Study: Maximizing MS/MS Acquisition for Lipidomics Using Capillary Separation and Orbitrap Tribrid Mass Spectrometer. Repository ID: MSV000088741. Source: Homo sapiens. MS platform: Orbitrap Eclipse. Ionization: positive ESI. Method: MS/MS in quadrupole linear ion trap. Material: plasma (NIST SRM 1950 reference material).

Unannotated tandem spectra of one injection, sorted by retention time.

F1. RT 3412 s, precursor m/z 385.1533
#,ProductMz,abundance [%]
1,72.8921,11
2,91.0510,8
3,132.1100,6
4,144.9150,8
5,148.9960,13
6,159.9950,7
7,161.9601,80
8,162.8020,10
9,167.0030,8
10,171.8311,18
11,173.9490,26
12,190.0430,15
13,215.9750,8
14,218.0280,33
15,219.0130,24
16,219.9710,32
17,221.0511,7
18,222.9791,13
19,225.1350,27
20,226.0600,14
21,227.0771,47
22,227.9590,11
23,236.0420,8
24,238.9910,15
25,240.1041,7
26,241.0980,23
27,244.2101,7
28,244.9000,31
29,245.9770,100
30,262.8840,14
31,263.9571,24
32,297.0500,6
33,298.2420,8
34,299.0730,11
35,300.7820,8
36,339.2360,9

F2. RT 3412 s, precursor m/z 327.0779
#,ProductMz,abundance [%]
1,56.9391,5
2,71.0481,6
3,73.0510,4
4,85.0401,4
5,149.0111,4
6,153.9940,9
7,215.0931,6
8,221.0850,77
9,224.9800,37
10,233.0580,7
11,234.0541,9
12,238.2101,9
13,239.1020,100
14,244.0380,6
15,260.1300,6
16,311.2021,4

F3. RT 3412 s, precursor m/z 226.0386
#,ProductMz,abundance [%]
1,54.9460,100
2,73.0081,20
3,83.0611,51
4,84.9300,4

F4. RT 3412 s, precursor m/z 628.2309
#,ProductMz,abundance [%]
1,73.0040,17
2,91.0560,20
3,149.0401,30
4,150.0471,16
5,151.0060,23
6,166.9440,55
7,169.0910,24
8,220.8850,22
9,221.2130,25
10,222.1821,46
11,223.0400,84
12,223.9770,28
13,224.9141,100
14,225.9920,33
15,227.2150,47
16,228.2070,18
17,229.1271,26
18,238.8830,35
19,239.9280,52
20,241.0630,83
21,241.9620,46
22,242.9591,24
23,285.1941,28
24,295.0320,31
25,297.0891,51
26,301.0831,38
27,303.0460,24
28,324.7531,25
29,355.0531,69
30,361.1970,40
31,369.6710,18
32,371.1281,68
33,373.0040,34
34,404.2111,17
35,514.8860,20
36,557.3990,25

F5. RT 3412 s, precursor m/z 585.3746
#,ProductMz,abundance [%]
1,88.9830,37
2,172.0490,30
3,184.0200,96
4,201.8650,49
5,202.2451,84
6,261.2550,39
7,284.1040,83
8,296.8080,38
9,312.0450,56
10,331.2130,36
11,340.1320,38
12,341.2390,82
13,368.2971,30
14,379.2110,44
15,385.3750,89
16,393.3050,23
17,394.4150,25
18,402.2150,62
19,414.4191,23
20,438.1190,22
21,441.3170,38
22,452.2080,26
23,454.2420,37
24,456.4640,30
25,467.1780,100
26,485.6880,45
27,496.3161,61
28,499.7580,38
29,505.7141,28
30,514.4450,28
31,524.6120,33
32,525.3771,24
33,526.1760,22
34,545.1740,27
35,549.6230,53
36,566.6800,27

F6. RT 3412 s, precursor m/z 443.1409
#,ProductMz,abundance [%]
1,56.9800,5
2,71.0551,10
3,121.1031,4
4,139.0930,12
5,185.0350,27
6,203.1720,100

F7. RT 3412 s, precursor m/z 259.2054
#,ProductMz,abundance [%]
1,54.9130,40
2,56.9340,63
3,81.0690,32
4,83.0050,40
5,95.0250,37
6,99.0520,31
7,101.0830,62
8,105.0261,22
9,108.8960,20
10,110.9811,71
11,112.0100,23
12,115.1220,18
13,123.1131,31
14,124.1190,21
15,129.0680,45
16,131.0531,37
17,133.0721,19
18,135.0570,40
19,139.0530,27
20,145.0060,22
21,147.0700,33
22,158.8830,31
23,175.0380,32
24,176.9881,43
25,185.0011,37
26,189.0370,22
27,199.1590,17
28,200.8211,24
29,203.0560,47
30,211.2580,23
31,213.0590,19
32,214.8310,33
33,216.9760,100
34,220.9151,20
35,231.0270,34
36,241.0971,41

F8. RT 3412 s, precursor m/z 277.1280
#,ProductMz,abundance [%]
1,55.0080,9
2,56.9480,38
3,68.9690,6
4,80.9310,8
5,95.1030,7
6,97.0250,6
7,100.0540,7
8,109.0070,8
9,122.9780,8
10,131.0550,8
11,133.1371,13
12,137.0170,7
13,145.0210,6
14,157.0960,30
15,159.0460,21
16,161.1130,15
17,163.0590,12
18,165.0410,5
19,170.8540,8
20,172.9950,11
21,175.1520,5
22,179.1230,18
23,183.0291,17
24,189.1280,14
25,191.0561,8
26,193.1760,8
27,203.0971,5
28,216.9420,17
29,219.0901,5
30,221.1380,25
31,230.9771,8
32,232.7860,4
33,235.1150,100
34,249.1100,5
35,258.7690,4
36,259.2641,6

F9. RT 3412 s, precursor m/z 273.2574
#,ProductMz,abundance [%]
1,54.9701,23
2,59.9430,23
3,69.0350,28
4,84.9480,19
5,92.9471,31
6,99.0610,59
7,108.8990,27
8,110.9090,75
9,115.0520,28
10,119.0320,40
11,121.1100,38
12,122.8831,26
13,128.9030,33
14,135.0971,19
15,144.9270,54
16,146.8830,34
17,149.0110,35
18,151.1201,24
19,158.8571,25
20,161.0091,38
21,171.0920,19
22,176.8920,19
23,186.9510,63
24,189.2221,44
25,195.0940,26
26,199.1560,28
27,201.1240,33
28,211.0670,25
29,215.0590,67
30,216.9310,76
31,218.7640,24
32,230.8640,100
33,237.2991,25
34,238.0100,22
35,255.1781,93
36,256.0890,21

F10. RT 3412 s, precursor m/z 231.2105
#,ProductMz,abundance [%]
1,56.9530,81
2,68.9751,44
3,79.0480,23
4,91.0791,20
5,92.8881,35
6,95.1200,24
7,97.0790,28
8,98.9050,24
9,100.9620,30
10,105.1390,38
11,109.0870,100
12,111.0460,34
13,115.1310,17
14,119.1310,45
15,121.1010,61
16,123.0261,39
17,129.0160,34
18,130.9710,27
19,135.0521,56
20,142.9590,36
21,144.1041,26
22,147.1140,52
23,148.9970,59
24,156.8031,37
25,160.9840,89
26,164.7960,18
27,171.0570,43
28,171.8901,18
29,172.9921,41
30,175.1370,37
31,185.1580,95
32,186.9520,33
33,188.8560,37
34,203.0290,45
35,213.1180,56
36,216.9441,26

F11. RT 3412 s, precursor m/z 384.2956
#,ProductMz,abundance [%]
1,56.9530,47
2,58.9300,100
3,71.0360,21
4,83.9391,17
5,85.9430,21
6,92.8580,11
7,95.0700,20
8,96.9600,12
9,102.9381,17
10,111.1061,26
11,113.0680,15
12,116.9070,37
13,121.0921,25
14,124.9320,14
15,141.1430,22
16,180.9270,16
17,186.0651,23
18,209.9631,11
19,211.1701,12
20,215.9300,15
21,231.1741,22
22,233.1920,17
23,261.0941,31
24,262.1230,18
25,271.3060,20
26,274.2610,11
27,276.0201,11
28,284.9001,12
29,295.0380,13
30,302.1830,11
31,306.9621,14
32,328.0980,26
33,342.0420,37
34,343.1280,29
35,366.3460,21
36,367.3430,11

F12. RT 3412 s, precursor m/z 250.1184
#,ProductMz,abundance [%]
1,56.9131,52
2,58.8870,51
3,60.0740,31
4,70.0030,20
5,78.9530,21
6,80.9411,62
7,87.0600,25
8,90.8650,16
9,101.0180,73
10,107.1471,31
11,117.8830,16
12,119.0530,26
13,122.1101,30
14,124.0511,30
15,136.0030,18
16,136.9390,23
17,137.9290,17
18,157.9270,22
19,161.0390,24
20,162.1010,71
21,162.9601,15
22,164.1500,22
23,166.0990,27
24,176.0750,15
25,189.8911,18
26,192.2270,21
27,193.0880,25
28,194.1171,100
29,194.8830,28
30,204.2530,35
31,205.9730,45
32,221.9860,70
33,223.0491,19
34,226.9000,18
35,231.9800,63
36,233.1890,15

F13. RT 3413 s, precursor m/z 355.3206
#,ProductMz,abundance [%]
1,73.0170,29
2,90.9660,100
3,93.0180,5
4,269.0130,12
5,284.9930,45
6,302.8790,17
7,303.2201,9

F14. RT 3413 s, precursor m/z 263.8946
#,ProductMz,abundance [%]
1,56.8990,12
2,58.0040,16
3,59.0090,58
4,85.9030,20
5,86.9021,14
6,97.0650,16
7,100.8520,25
8,109.0740,16
9,115.0270,34
10,120.9840,20
11,135.1141,11
12,137.8640,11
13,140.0401,17
14,153.9831,16
15,159.9220,15
16,162.0330,29
17,163.9200,73
18,179.0950,13
19,179.8900,34
20,182.0270,25
21,192.0230,13
22,192.8861,12
23,193.8130,49
24,196.2360,16
25,198.8150,27
26,199.1560,21
27,200.9330,13
28,202.0061,19
29,211.7660,13
30,220.0720,100
31,223.1320,15
32,223.9910,37
33,237.7690,16
34,238.2230,14
35,242.8990,13
36,248.1220,14

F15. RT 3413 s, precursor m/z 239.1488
#,ProductMz,abundance [%]
1,54.9180,42
2,56.9660,100
3,68.9900,78
4,71.0420,34
5,73.9840,12
6,83.1150,32
7,85.0380,43
8,94.9650,27
9,99.1241,14
10,105.1381,33
11,107.0021,15
12,109.0500,40
13,111.0991,23
14,112.8790,11
15,113.9610,35
16,116.9940,14
17,121.1060,57
18,125.1461,16
19,129.1511,10
20,137.0461,14
21,141.1281,10
22,146.9701,12
23,148.9600,12
24,153.0910,10
25,157.0220,13
26,163.0910,13
27,167.0471,13
28,183.9910,30
29,184.9661,18
30,194.9351,27
31,196.8601,38
32,197.1970,11
33,199.0610,39
34,205.1871,16
35,213.0390,43
36,223.1371,81

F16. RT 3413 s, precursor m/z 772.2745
#,ProductMz,abundance [%]
1,70.0050,14
2,148.9280,32
3,150.0740,18
4,184.0960,31
5,219.2570,15
6,221.0370,20
7,225.1490,69
8,226.9620,22
9,228.1090,18
10,238.9520,46
11,239.2970,18
12,239.9400,100
13,241.1311,20
14,262.1910,16
15,285.0700,26
16,285.8700,24
17,295.0730,35
18,296.0680,15
19,298.9830,31
20,299.8770,28
21,301.1880,39
22,367.0630,20
23,369.9271,42
24,441.0521,15
25,453.3070,22
26,509.9570,32
27,513.8650,36
28,539.4530,16
29,541.8151,31
30,555.8070,23
31,563.2791,46
32,566.9040,16
33,577.0840,17
34,584.0100,24
35,593.1780,19
36,595.5720,22

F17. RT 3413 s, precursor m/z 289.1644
#,ProductMz,abundance [%]
1,56.9540,25
2,64.9780,13
3,71.0330,12
4,81.0560,9
5,82.9990,10
6,94.9970,23
7,99.0930,100
8,100.1101,12
9,107.0831,12
10,109.0170,17
11,113.0670,9
12,120.9330,12
13,123.1170,22
14,125.1100,16
15,135.0901,10
16,143.0801,9
17,162.8310,9
18,163.9730,39
19,171.1200,23
20,175.1631,26
21,189.1320,34
22,203.2050,17
23,214.8341,16
24,215.1611,29
25,220.1790,9
26,224.9491,16
27,226.9740,15
28,228.9250,39
29,231.1921,15
30,232.9560,9
31,243.9880,11
32,246.8110,16
33,261.1811,14
34,270.8161,14
35,271.1460,43
36,272.1750,10

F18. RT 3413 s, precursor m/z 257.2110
#,ProductMz,abundance [%]
1,54.9380,19
2,56.9740,100
3,68.9721,32
4,71.0160,31
5,80.9831,22
6,83.0611,41
7,84.9800,15
8,89.0010,31
9,95.1231,42
10,96.9851,21
11,109.1001,19
12,113.1141,16
13,117.0160,18
14,119.0380,25
15,123.0820,18
16,134.8860,15
17,137.0951,19
18,142.0790,30
19,143.1121,20
20,158.9751,17
21,161.0010,22
22,166.8680,13
23,169.0441,15
24,173.2221,19
25,175.1390,18
26,183.1300,50
27,185.1291,17
28,187.1230,27
29,198.8380,13
30,201.0350,26
31,211.0300,29
32,213.0890,30
33,213.9410,13
34,215.0590,22
35,221.0401,22
36,227.9081,18

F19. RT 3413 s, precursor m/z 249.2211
#,ProductMz,abundance [%]
1,42.9320,9
2,54.9680,5
3,57.0060,46
4,59.0110,23
5,75.0501,5
6,81.0970,6
7,95.0510,11
8,105.0180,5
9,107.0011,7
10,109.1451,5
11,118.1170,56
12,119.0080,12
13,121.1540,8
14,123.0361,10
15,124.9990,5
16,133.1311,24
17,135.0840,7
18,137.0900,18
19,145.0551,7
20,147.1401,10
21,149.1560,10
22,151.0351,7
23,152.9760,7
24,159.9370,13
25,161.0600,100
26,163.0141,8
27,164.9651,8
28,175.1111,13
29,178.9080,7
30,187.0191,6
31,189.1640,12
32,191.0920,15
33,192.9470,56
34,213.0910,10
35,221.0831,14
36,230.9581,23

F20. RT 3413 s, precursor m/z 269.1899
#,ProductMz,abundance [%]
1,54.9100,34
2,57.0830,10
3,68.9781,5
4,71.0730,5
5,80.9921,5
6,83.0761,6
7,97.0951,4
8,99.0770,100

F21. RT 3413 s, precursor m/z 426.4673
#,ProductMz,abundance [%]
1,56.9450,37
2,71.0960,8
3,83.0210,8
4,84.8920,14
5,100.1361,13
6,101.0601,56
7,102.1131,18
8,108.9420,7
9,159.1870,7
10,174.9420,7
11,210.0971,25
12,227.2450,9
13,228.9811,78
14,238.1170,17
15,250.9120,10
16,268.0620,12
17,271.0130,59
18,275.2241,13
19,279.3411,11
20,319.9510,7
21,324.2310,16
22,324.9731,8
23,326.3151,12
24,327.2030,11
25,336.7380,10
26,340.1340,8
27,348.9961,22
28,356.6780,100
29,357.2490,17
30,366.1250,8
31,378.3880,12
32,384.7130,32
33,397.2740,12
34,402.7100,7
35,408.1350,9
36,409.1340,19

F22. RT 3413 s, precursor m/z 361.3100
#,ProductMz,abundance [%]
1,71.8851,10
2,86.0731,10
3,95.1020,25
4,99.1060,16
5,99.9361,15
6,100.9560,9
7,104.8500,13
8,113.0840,18
9,121.0060,17
10,129.0181,100
11,132.9871,12
12,137.0491,14
13,150.9250,10
14,153.0030,14
15,162.9141,41
16,163.9770,15
17,175.1090,10
18,177.0900,13
19,184.0910,13
20,185.0950,34
21,197.1700,13
22,203.1421,13
23,219.8981,10
24,224.7551,14
25,228.9871,33
26,236.0140,10
27,240.2931,15
28,245.0861,14
29,247.3060,9
30,251.1040,11
31,261.2901,10
32,286.9500,11
33,295.8100,13
34,301.1970,11
35,325.3360,11
36,343.1511,33

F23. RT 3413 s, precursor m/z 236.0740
#,ProductMz,abundance [%]
1,57.0200,52
2,57.9920,14
3,58.9291,5
4,95.0250,40
5,104.0430,15
6,105.0521,6
7,133.0600,13
8,135.0031,4
9,140.9110,42
10,164.1620,5
11,179.1510,14
12,180.1111,51
13,192.0601,5
14,218.2251,6
15,219.0251,100

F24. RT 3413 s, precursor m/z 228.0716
#,ProductMz,abundance [%]
1,54.9181,100
2,55.9190,46
3,56.9880,16
4,59.9780,16
5,69.9800,5
6,71.0840,4
7,73.0121,19
8,82.9550,39
9,84.0230,30
10,84.9140,11
11,86.0670,5
12,88.0520,19
13,96.1290,5
14,97.1090,7
15,98.0101,5
16,105.0330,5
17,109.0321,6
18,124.0800,5
19,125.9070,5
20,129.9950,5
21,133.0031,4
22,150.0641,4
23,167.9391,4
24,171.9591,6
25,200.0070,35
26,209.9590,9
27,210.8560,4
28,217.9310,15

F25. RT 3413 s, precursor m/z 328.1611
#,ProductMz,abundance [%]
1,56.9200,9
2,73.0711,11
3,91.0350,15
4,97.0680,5
5,98.9100,16
6,153.9950,5
7,221.0121,74
8,225.0720,40
9,227.0540,7
10,233.8741,6
11,234.2201,5
12,238.2950,6
13,239.0010,100
14,310.0521,6

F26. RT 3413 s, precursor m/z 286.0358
#,ProductMz,abundance [%]
1,54.9270,13
2,56.8960,15
3,64.9200,12
4,69.0120,33
5,81.0400,11
6,95.1051,13
7,99.0590,100
8,111.1460,33
9,113.9400,16
10,116.9840,8
11,125.0270,14
12,134.1470,8
13,143.8491,10
14,145.1460,9
15,146.0900,9
16,147.0491,10
17,158.9800,9
18,159.9640,15
19,161.1160,13
20,161.8750,88
21,163.0430,28
22,163.9331,13
23,171.9700,24
24,174.1210,12
25,176.9440,8
26,189.8880,9
27,214.9740,9
28,217.0130,9
29,217.9110,39
30,218.2420,26
31,220.1020,17
32,229.0921,8
33,235.9120,9
34,246.0291,22
35,269.3330,10
36,270.9171,14

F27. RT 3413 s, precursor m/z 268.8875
#,ProductMz,abundance [%]
1,80.9060,5
2,99.1080,100

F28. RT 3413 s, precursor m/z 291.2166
#,ProductMz,abundance [%]
1,54.9361,9
2,56.9780,100
3,58.9780,17
4,69.0790,23
5,80.9190,10
6,82.9410,15
7,85.0710,10
8,88.9860,9
9,104.9630,20
10,106.9810,13
11,110.9881,10
12,115.0461,21
13,117.0390,12
14,120.9840,55
15,123.0420,18
16,131.1121,10
17,134.9530,10
18,149.0880,20
19,161.0660,11
20,174.9840,15
21,179.1221,38
22,189.1351,10
23,193.8171,13
24,197.0420,33
25,203.0921,13
26,207.1290,11
27,214.8920,15
28,217.0040,21
29,218.7630,17
30,227.0561,14
31,231.1550,16
32,235.1711,14
33,259.0730,18
34,263.0550,15
35,272.9650,24
36,273.2731,18

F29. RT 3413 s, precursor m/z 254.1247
#,ProductMz,abundance [%]
1,57.0761,32
2,57.9471,8
3,68.9301,9
4,71.9920,15
5,83.0940,16
6,86.9900,6
7,93.0080,6
8,95.0950,100
9,96.9490,9
10,98.9191,27
11,105.0360,11
12,111.0231,7
13,116.8720,8
14,122.8870,10
15,125.0290,17
16,135.0070,7
17,138.1340,24
18,138.9550,9
19,141.0040,14
20,141.9070,20
21,148.9571,14
22,149.9411,7
23,155.8490,14
24,158.9091,8
25,161.1081,13
26,163.1900,9
27,191.1250,7
28,195.1060,8
29,197.0360,18
30,198.0760,26
31,199.8770,13
32,209.1370,22
33,210.0940,7
34,226.1391,19
35,235.9070,13
36,236.9601,13

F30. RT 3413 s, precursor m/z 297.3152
#,ProductMz,abundance [%]
1,54.9010,27
2,56.9400,34
3,58.9610,5
4,68.9390,15
5,71.0561,13
6,73.0050,24
7,74.0680,6
8,74.9980,10
9,81.0861,16
10,83.0780,15
11,86.9240,4
12,91.0740,20
13,93.0890,11
14,97.0301,12
15,99.1131,5
16,109.0491,5
17,111.1070,10
18,121.0851,7
19,225.0260,32
20,225.9890,19
21,226.9870,100
22,228.8850,6
23,229.1860,6
24,278.9140,4
25,280.8290,10
26,283.0630,14

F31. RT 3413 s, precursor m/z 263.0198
#,ProductMz,abundance [%]
1,70.0580,8
2,81.0520,7
3,84.9791,26
4,96.0801,6
5,101.0071,16
6,102.0970,14
7,113.9960,16
8,126.0770,8
9,131.9180,9
10,133.8930,8
11,139.9780,8
12,144.0750,15
13,145.0150,14
14,145.8110,6
15,151.2000,14
16,159.9040,15
17,161.0370,7
18,161.8990,100
19,162.9400,11
20,164.0830,7
21,172.9310,10
22,173.8130,9
23,191.0690,7
24,192.1171,9
25,204.1390,8
26,209.8700,11
27,216.1191,16
28,217.8240,40
29,218.2130,35
30,218.9650,50
31,220.0061,35
32,222.0771,40
33,235.0790,9
34,240.1721,7
35,245.8980,17
36,246.9371,12

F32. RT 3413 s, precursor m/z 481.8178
#,ProductMz,abundance [%]
1,76.0931,15
2,85.9651,13
3,94.9440,20
4,98.0080,23
5,112.9400,14
6,201.1340,16
7,231.0760,19
8,235.9661,15
9,243.9310,18
10,262.8740,20
11,268.8320,17
12,275.6981,13
13,285.0150,15
14,293.3060,14
15,295.8380,14
16,310.0921,30
17,320.7750,24
18,332.1561,21
19,355.7650,14
20,356.8450,36
21,358.1710,20
22,370.0010,35
23,371.8560,19
24,373.3730,14
25,373.9850,14
26,387.2141,20
27,395.0740,24
28,397.1040,18
29,397.4340,28
30,397.8120,17
31,407.7811,72
32,408.4090,19
33,422.8120,18
34,425.8491,100
35,428.1530,20
36,464.2490,18

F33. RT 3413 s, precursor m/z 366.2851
#,ProductMz,abundance [%]
1,56.9270,100
2,70.0680,10
3,88.0670,25
4,89.0931,13
5,95.0700,9
6,101.0710,64
7,115.0240,19
8,133.1751,8
9,153.0061,19
10,154.9660,11
11,157.0290,34
12,164.1821,20
13,201.2580,9
14,206.9041,7
15,212.2630,12
16,216.2440,8
17,219.0050,11
18,225.1780,7
19,232.1350,17
20,233.1671,12
21,240.8830,12
22,243.9481,9
23,245.8920,15
24,249.2510,7
25,273.9071,6
26,275.1950,6
27,282.1040,13
28,301.9001,11
29,303.0510,10
30,310.0301,11
31,311.1370,9
32,319.9630,10
33,324.0981,12
34,338.1430,10
35,348.2450,14
36,349.1821,15

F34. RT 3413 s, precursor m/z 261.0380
#,ProductMz,abundance [%]
1,57.9390,12
2,67.9620,8
3,84.9641,11
4,85.9270,12
5,99.0410,48
6,112.0070,13
7,114.8410,7
8,123.1010,9
9,131.9941,11
10,140.0560,8
11,145.0330,34
12,145.9071,8
13,157.8300,11
14,158.8740,8
15,159.8880,100
16,160.8530,37
17,161.8621,18
18,162.8400,23
19,163.1580,16
20,169.9421,27
21,172.0111,7
22,172.7981,8
23,177.9191,19
24,179.0160,14
25,188.1010,7
26,208.2421,7
27,214.0140,29
28,216.0241,56
29,216.9771,34
30,219.0530,28
31,219.8920,9
32,227.1921,8
33,231.8240,9
34,233.8650,23
35,243.7690,12
36,245.1710,18

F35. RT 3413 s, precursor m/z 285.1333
#,ProductMz,abundance [%]
1,54.9671,5
2,56.9970,21
3,58.0091,5
4,69.0370,5
5,71.0391,10
6,83.0030,7
7,89.1000,7
8,95.1330,9
9,99.0611,16
10,108.9441,6
11,112.0060,10
12,117.0080,9
13,124.9570,6
14,131.9070,10
15,132.9931,6
16,142.0070,21
17,143.1320,15
18,144.1000,17
19,156.9530,9
20,157.9790,6
21,159.9111,100
22,160.8900,16
23,161.8790,6
24,169.8120,15
25,171.8650,12
26,187.9770,12
27,213.0970,6
28,213.9760,14
29,215.9780,69
30,234.0870,8
31,241.0700,7
32,243.0281,12
33,243.9270,11
34,268.7460,19
35,269.0920,23
36,270.8251,12

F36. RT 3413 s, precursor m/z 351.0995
#,ProductMz,abundance [%]
1,68.9820,5
2,82.0060,4
3,83.0880,8
4,86.0150,6
5,100.9930,56
6,121.1340,7
7,127.1330,4
8,141.0251,7
9,173.1410,8
10,185.1880,7
11,210.0411,7
12,219.8710,6
13,226.0770,4
14,228.0060,100
15,232.0931,4
16,246.1010,4
17,247.9410,7
18,260.9930,9
19,281.8130,4
20,290.7480,5
21,291.1731,9
22,308.8061,11
23,321.1420,5

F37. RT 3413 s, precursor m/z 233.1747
#,ProductMz,abundance [%]
1,56.9431,100
2,59.0110,46
3,69.0150,49
4,84.9320,56
5,93.1090,18
6,105.0100,21
7,108.9971,14
8,115.0261,14
9,116.9850,14
10,118.0350,16
11,119.0730,18
12,121.0070,45
13,122.9100,24
14,132.9080,26
15,134.9681,16
16,137.0191,12
17,145.0660,73
18,147.1290,13
19,149.0991,15
20,159.0461,56
21,160.9191,59
22,163.0160,86
23,168.1241,13
24,173.0221,44
25,175.0331,17
26,177.0300,69
27,186.9900,14
28,188.1031,14
29,191.0720,33
30,194.8791,51
31,201.0830,22
32,203.0670,15
33,204.7610,25
34,215.0471,67
35,217.0430,57
36,218.9690,97

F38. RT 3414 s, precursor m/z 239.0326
#,ProductMz,abundance [%]
1,54.9920,5
2,57.0080,20
3,59.0190,14
4,69.0781,6
5,71.0270,6
6,73.0560,40
7,74.9850,5
8,81.1030,10
9,83.1101,11
10,85.0540,7
11,89.0421,35
12,91.0241,62
13,95.0370,15
14,97.1020,10
15,98.9720,7
16,104.9660,37
17,109.1040,15
18,111.1050,5
19,123.0411,17
20,133.1130,10
21,135.1221,5
22,137.0991,8
23,148.9380,6
24,151.0010,6
25,154.8990,6
26,161.1051,4
27,163.1380,5
28,167.0080,5
29,179.1061,4
30,183.1570,10
31,197.2140,6
32,221.0360,100

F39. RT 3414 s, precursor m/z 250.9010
#,ProductMz,abundance [%]
1,56.9320,13
2,58.9891,100
3,95.0400,19
4,98.9690,30
5,105.0231,5
6,109.0571,5
7,117.0780,6
8,119.9770,8
9,148.9500,37
10,152.9901,16
11,174.9220,5
12,196.8600,8
13,205.0980,5
14,228.0310,7
15,233.1110,19

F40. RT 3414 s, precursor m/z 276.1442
#,ProductMz,abundance [%]
1,54.9800,6
2,71.0291,12
3,83.0791,9
4,93.1291,32
5,98.0571,7
6,98.9381,100
7,120.0730,6
8,121.0271,17
9,134.9590,64
10,137.1040,5
11,142.0200,18
12,144.0881,8
13,144.8940,6
14,151.1920,6
15,153.1210,9
16,161.9860,7
17,162.8090,6
18,174.1990,10
19,175.0450,13
20,179.1070,5
21,184.0280,10
22,187.0300,8
23,202.1780,11
24,216.1310,9
25,217.2060,11
26,218.0091,10
27,219.2020,7
28,220.0680,9
29,227.9181,12
30,233.8961,14
31,239.8611,10
32,240.7920,7
33,244.1601,7
34,248.0570,11
35,257.9011,16
36,258.2841,7
